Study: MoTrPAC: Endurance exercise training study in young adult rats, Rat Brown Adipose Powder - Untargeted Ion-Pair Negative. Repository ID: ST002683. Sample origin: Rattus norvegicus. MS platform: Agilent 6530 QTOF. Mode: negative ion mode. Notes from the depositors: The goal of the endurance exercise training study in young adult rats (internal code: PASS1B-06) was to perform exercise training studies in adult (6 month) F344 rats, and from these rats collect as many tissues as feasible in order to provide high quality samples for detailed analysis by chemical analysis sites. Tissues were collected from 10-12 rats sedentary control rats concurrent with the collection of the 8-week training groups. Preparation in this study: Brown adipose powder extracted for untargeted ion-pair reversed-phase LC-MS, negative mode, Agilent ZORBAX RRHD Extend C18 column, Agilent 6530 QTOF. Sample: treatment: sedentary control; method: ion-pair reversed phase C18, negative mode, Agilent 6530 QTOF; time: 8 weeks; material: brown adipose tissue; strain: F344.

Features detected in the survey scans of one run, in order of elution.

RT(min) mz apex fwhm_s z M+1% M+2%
5.97 211.002 3.9e3 5 - - -
5.97 590.093 3.1e3 5 - - -
5.97 196.952 2.9e3 4 - - -
5.97 414.860 2.9e3 4 - - -
5.97 71.016 2.6e3 5 - - -
5.97 642.775 2.6e3 5 - - -
5.98 618.162 7.9e3 4 - - -
5.98 510.860 5.8e3 6 - - -
6.00 538.087 4.8e3 9 1 18 -
6.00 728.794 4.8e3 5 - - -
6.00 762.734 2.9e3 7 - - -
6.00 800.003 2.8e3 10 - - -
6.00 322.827 2.7e3 4 - - -
6.02 532.841 1.3e4 9 - - -
6.02 630.818 1.3e4 7 - - -
6.02 216.929 1.2e4 11 - - -
6.02 744.760 1.1e4 8 - - -
6.02 428.849 8.3e3 11 - - -
6.02 842.736 8.3e3 6 - - -
6.02 636.063 5.4e3 9 1 21 -
6.02 198.919 4.2e3 9 - - -
6.03 434.864 7.4e3 8 - - -
6.03 646.784 6.5e3 9 - - -
6.03 388.065 6.1e3 5 1 12 -
6.03 611.145 4.3e3 17 - - -
6.03 652.800 3.4e3 11 - - -
6.03 864.719 3.2e3 10 - - -
6.03 962.695 2.7e3 6 - - -
6.03 426.023 2.6e3 19 - - -
6.05 290.088 3.8e3 5 - - -
6.05 756.021 3.7e3 6 - - -
6.05 137.892 3.4e3 19 - - -
6.05 330.873 2.6e3 13 - - -
6.07 378.107 3.5e3 6 - - -
6.07 750.776 3.4e3 9 - - -
6.07 336.888 3.0e3 12 - - -
6.07 548.808 3.0e3 11 - - -
6.08 135.895 8.2e3 19 - - -
6.10 456.011 4.4e3 19 1 40 -
6.12 401.946 5.0e3 14 1 30 23
